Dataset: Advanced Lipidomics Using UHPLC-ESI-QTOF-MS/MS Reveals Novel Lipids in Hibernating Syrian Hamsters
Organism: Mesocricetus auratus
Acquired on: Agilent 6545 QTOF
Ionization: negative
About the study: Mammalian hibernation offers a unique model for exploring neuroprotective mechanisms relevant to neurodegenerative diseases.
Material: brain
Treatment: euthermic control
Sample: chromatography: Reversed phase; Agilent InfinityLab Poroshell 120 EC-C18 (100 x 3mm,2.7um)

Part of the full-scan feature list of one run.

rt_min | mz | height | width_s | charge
11.57 | 1036.643 | 3.4e3 | 6 | 1
11.57 | 906.583 | 1.1e3 | 3 | -
11.58 | 914.653 | 7.1e3 | 4 | 1
11.58 | 854.637 | 2.5e3 | 8 | 1
11.58 | 996.656 | 1.9e3 | 4 | 1
11.58 | 1532.162 | 1.7e3 | 4 | 1
11.58 | 679.554 | 1.2e3 | 10 | -
11.58 | 1018.637 | 9.4e2 | 2 | -
11.58 | 886.623 | 5.5e3 | 4 | 1
11.58 | 1518.191 | 3.6e3 | 3 | 1
11.58 | 713.534 | 1.9e3 | 4 | -
11.58 | 519.369 | 1.3e3 | 10 | -
11.58 | 951.678 | 1.2e3 | 5 | -
11.59 | 932.612 | 2.3e3 | 5 | 1
11.59 | 1072.566 | 1.8e3 | 5 | 1
11.59 | 1490.114 | 1.2e3 | 2 | 1
11.59 | 1513.101 | 9.8e2 | 2 | -
11.59 | 884.517 | 9.4e2 | 2 | -
11.60 | 751.550 | 5.3e3 | 4 | -
11.60 | 940.669 | 5.2e3 | 10 | 1
11.60 | 912.640 | 4.1e3 | 9 | 1
11.60 | 990.562 | 4.0e3 | 5 | 1
11.60 | 796.553 | 3.2e3 | 3 | 1
11.60 | 1544.206 | 3.1e3 | 3 | 1
11.60 | 802.513 | 1.6e3 | 5 | 1
11.60 | 868.001 | 1.1e3 | 39 | -
11.60 | 613.503 | 9.9e2 | 3 | -
11.61 | 677.535 | 7.8e3 | 4 | 1
11.61 | 972.640 | 5.7e3 | 4 | 1
11.61 | 884.663 | 2.9e3 | 5 | 1
11.61 | 383.315 | 1.9e3 | 21 | -
11.61 | 1022.673 | 1.8e3 | 11 | 1
11.61 | 958.626 | 1.7e3 | 9 | 1
11.61 | 830.535 | 1.2e3 | 3 | -
11.61 | 865.655 | 1.2e3 | 3 | -
11.61 | 962.651 | 9.1e2 | 5 | -
11.62 | 680.544 | 6.6e3 | 4 | 1
11.62 | 1552.210 | 1.6e3 | 4 | 1
11.62 | 405.285 | 1.0e3 | 21 | -
11.62 | 880.566 | 9.4e2 | 2 | -
11.63 | 934.576 | 7.0e3 | 5 | 1
11.63 | 566.550 | 5.4e3 | 4 | 1
11.63 | 602.527 | 3.9e3 | 4 | 1
11.63 | 737.592 | 3.4e3 | 12 | 1
11.63 | 940.566 | 3.3e3 | 4 | 1
11.63 | 938.601 | 1.9e3 | 4 | -
11.63 | 369.300 | 1.7e3 | 53 | -
11.63 | 850.822 | 1.4e3 | 2 | -
11.63 | 998.568 | 1.3e3 | 4 | -
11.63 | 221.153 | 1.1e3 | 6 | -
11.63 | 1076.835 | 9.8e2 | 3 | -
11.63 | 285.269 | 4.6e3 | 28 | -
11.63 | 948.673 | 3.6e3 | 5 | 1
11.63 | 916.568 | 3.5e3 | 5 | 1
11.63 | 1016.578 | 2.6e3 | 5 | 1
11.63 | 1556.206 | 2.5e3 | 2 | 1
11.63 | 966.634 | 2.2e3 | 4 | 1
11.63 | 689.541 | 1.6e3 | 2 | -
11.63 | 1030.675 | 1.2e3 | 3 | -
11.63 | 1098.581 | 1.2e3 | 3 | -
11.63 | 1022.568 | 1.1e3 | 3 | -
11.64 | 898.627 | 3.3e3 | 3 | -
11.64 | 922.653 | 2.6e3 | 5 | 1
11.64 | 1582.222 | 1.7e3 | 2 | 1
11.64 | 1564.209 | 1.3e3 | 2 | 1
11.64 | 942.678 | 1.2e3 | 8 | -
11.64 | 940.612 | 1.1e3 | 2 | -
11.64 | 1008.657 | 1.1e3 | 3 | -
11.64 | 945.612 | 1.1e3 | 2 | -
11.64 | 934.712 | 9.1e2 | 2 | -
11.65 | 896.659 | 6.5e3 | 4 | 1
11.65 | 970.628 | 5.2e3 | 4 | 1
11.65 | 1034.672 | 4.6e3 | 4 | 1
11.65 | 903.621 | 2.6e3 | 4 | 1
11.65 | 594.545 | 2.6e3 | 4 | -
11.65 | 217.002 | 1.7e3 | 100 | -
11.65 | 1088.837 | 1.6e3 | 3 | 1
11.65 | 1057.657 | 1.6e3 | 3 | -
11.65 | 411.382 | 9.5e2 | 5 | -
11.66 | 824.615 | 4.4e3 | 3 | 1
11.66 | 682.597 | 2.8e3 | 4 | 1
11.66 | 938.706 | 1.9e3 | 3 | 1
11.66 | 1094.917 | 1.7e3 | 3 | 1
11.66 | 883.612 | 1.5e3 | 4 | -
11.66 | 1102.852 | 1.2e3 | 2 | -
11.66 | 110.991 | 1.1e3 | 9 | -
11.66 | 968.637 | 1.1e3 | 3 | -
11.66 | 232.169 | 9.3e2 | 21 | -
11.67 | 855.581 | 6.7e3 | 4 | 1
11.67 | 764.559 | 5.6e3 | 4 | 1
11.67 | 822.563 | 3.9e3 | 4 | 1
11.67 | 990.652 | 3.5e3 | 3 | 1
11.67 | 519.278 | 1.7e3 | 25 | -
11.67 | 807.590 | 1.6e3 | 5 | -
11.67 | 271.227 | 1.2e3 | 17 | -
11.67 | 485.259 | 9.4e2 | 11 | -
11.68 | 708.614 | 4.0e3 | 4 | 1
11.68 | 395.313 | 3.8e3 | 12 | 1
11.68 | 901.662 | 3.8e3 | 5 | 1
11.68 | 946.575 | 2.6e3 | 16 | 1
11.68 | 639.520 | 2.4e3 | 5 | 1
11.68 | 709.561 | 1.6e3 | 8 | -
11.68 | 878.656 | 1.5e3 | 5 | -
11.68 | 877.574 | 1.2e3 | 5 | -
11.68 | 706.574 | 1.1e3 | 5 | -
11.68 | 663.521 | 9.6e2 | 7 | -
11.68 | 157.122 | 9.1e2 | 2 | -
11.68 | 699.588 | 4.3e3 | 5 | 1
11.68 | 411.277 | 3.5e3 | 19 | -
11.68 | 673.572 | 2.5e3 | 5 | 1
11.68 | 724.577 | 2.3e3 | 8 | 1
11.68 | 522.276 | 1.2e3 | 10 | -
11.68 | 393.316 | 1.1e3 | 4 | -
11.69 | 863.646 | 3.0e3 | 8 | -
11.69 | 411.347 | 2.6e3 | 19 | -
11.69 | 519.348 | 2.2e3 | 21 | 1
11.69 | 983.664 | 1.8e3 | 4 | 1
11.69 | 920.558 | 1.6e3 | 18 | -
11.69 | 879.653 | 1.5e3 | 4 | -
11.70 | 887.657 | 7.3e3 | 4 | 1
11.70 | 578.551 | 5.5e3 | 3 | 1
11.70 | 864.572 | 5.5e3 | 20 | 1
11.70 | 863.683 | 4.7e3 | 3 | 1
11.70 | 838.556 | 4.1e3 | 24 | 1
11.70 | 441.261 | 2.8e3 | 15 | -
11.70 | 856.655 | 2.6e3 | 7 | -
11.70 | 966.684 | 2.4e3 | 4 | 1
11.70 | 927.676 | 2.0e3 | 3 | 1
11.70 | 938.655 | 2.0e3 | 4 | -
11.70 | 297.279 | 1.8e3 | 26 | -
11.70 | 945.687 | 1.6e3 | 4 | 1
11.70 | 836.563 | 1.5e3 | 8 | -
11.70 | 426.365 | 1.3e3 | 11 | -
11.70 | 646.550 | 1.3e3 | 4 | -
11.70 | 383.351 | 1.2e3 | 22 | -
11.70 | 489.250 | 1.2e3 | 14 | -
11.70 | 881.596 | 1.2e3 | 3 | -
11.70 | 518.385 | 1.2e3 | 3 | -
11.70 | 1040.905 | 1.1e3 | 2 | -
11.70 | 676.545 | 1.1e3 | 12 | -
11.70 | 398.334 | 1.1e3 | 18 | -
11.71 | 408.283 | 5.9e3 | 42 | -
11.71 | 916.619 | 4.6e3 | 4 | 1
11.71 | 703.570 | 4.1e3 | 9 | -
11.71 | 269.247 | 4.1e3 | 400 | -
11.71 | 888.588 | 3.8e3 | 4 | 1
11.71 | 889.694 | 3.2e3 | 4 | 1
11.71 | 443.259 | 2.8e3 | 10 | -
11.71 | 830.599 | 2.5e3 | 3 | 1
11.71 | 919.625 | 1.7e3 | 4 | -
11.71 | 1002.645 | 1.7e3 | 2 | -
11.71 | 696.611 | 1.6e3 | 8 | -
11.71 | 158.974 | 1.5e3 | 14 | -
11.71 | 751.571 | 1.4e3 | 8 | -
11.71 | 902.591 | 1.4e3 | 3 | -
11.71 | 862.821 | 1.4e3 | 2 | -
11.71 | 407.187 | 1.1e3 | 5 | -
11.71 | 299.257 | 1.1e3 | 27 | -
11.72 | 466.308 | 6.4e3 | 39 | -
11.72 | 920.647 | 6.3e3 | 3 | 1
11.72 | 521.274 | 3.1e3 | 17 | -
11.72 | 897.657 | 2.9e3 | 4 | -
11.72 | 469.027 | 2.6e3 | 9 | -
11.72 | 470.301 | 2.4e3 | 35 | -
11.72 | 223.021 | 2.2e3 | 12 | -
11.72 | 482.298 | 2.1e3 | 6 | -
11.72 | 655.562 | 1.7e3 | 5 | -
11.72 | 403.263 | 1.5e3 | 18 | -
11.72 | 501.270 | 1.4e3 | 16 | -
11.72 | 1028.578 | 1.3e3 | 15 | -
11.72 | 633.364 | 1.2e3 | 7 | -
11.72 | 971.704 | 1.1e3 | 2 | -
11.73 | 918.669 | 5.5e3 | 3 | 1
11.73 | 608.562 | 5.2e3 | 3 | 1
11.73 | 974.655 | 5.2e3 | 3 | 1
11.73 | 880.646 | 5.0e3 | 4 | 1
11.73 | 934.665 | 3.6e3 | 3 | 1
11.73 | 455.278 | 3.3e3 | 11 | 1
11.73 | 668.583 | 3.2e3 | 4 | 1
11.73 | 511.016 | 2.8e3 | 7 | -
11.73 | 257.238 | 2.7e3 | 31 | -
11.73 | 599.344 | 2.7e3 | 34 | 1
11.73 | 347.010 | 2.7e3 | 6 | -
11.73 | 942.634 | 2.4e3 | 2 | 1
11.73 | 1056.656 | 2.4e3 | 3 | 1
11.73 | 925.674 | 2.3e3 | 3 | -
11.73 | 487.254 | 1.7e3 | 16 | -
11.73 | 914.605 | 1.7e3 | 3 | -
11.73 | 593.019 | 1.5e3 | 5 | -
11.73 | 1006.678 | 1.5e3 | 2 | -
11.73 | 429.013 | 1.3e3 | 6 | -
11.73 | 954.673 | 1.2e3 | 2 | -
11.73 | 187.096 | 1.2e3 | 8 | -
11.73 | 394.316 | 1.1e3 | 6 | -
11.73 | 628.542 | 1.1e3 | 3 | -
11.73 | 366.269 | 9.5e2 | 3 | -
11.73 | 796.584 | 6.9e3 | 4 | 1
11.73 | 213.057 | 6.0e3 | 20 | -
11.73 | 470.278 | 4.7e3 | 13 | 1
11.73 | 387.025 | 4.0e3 | 10 | -
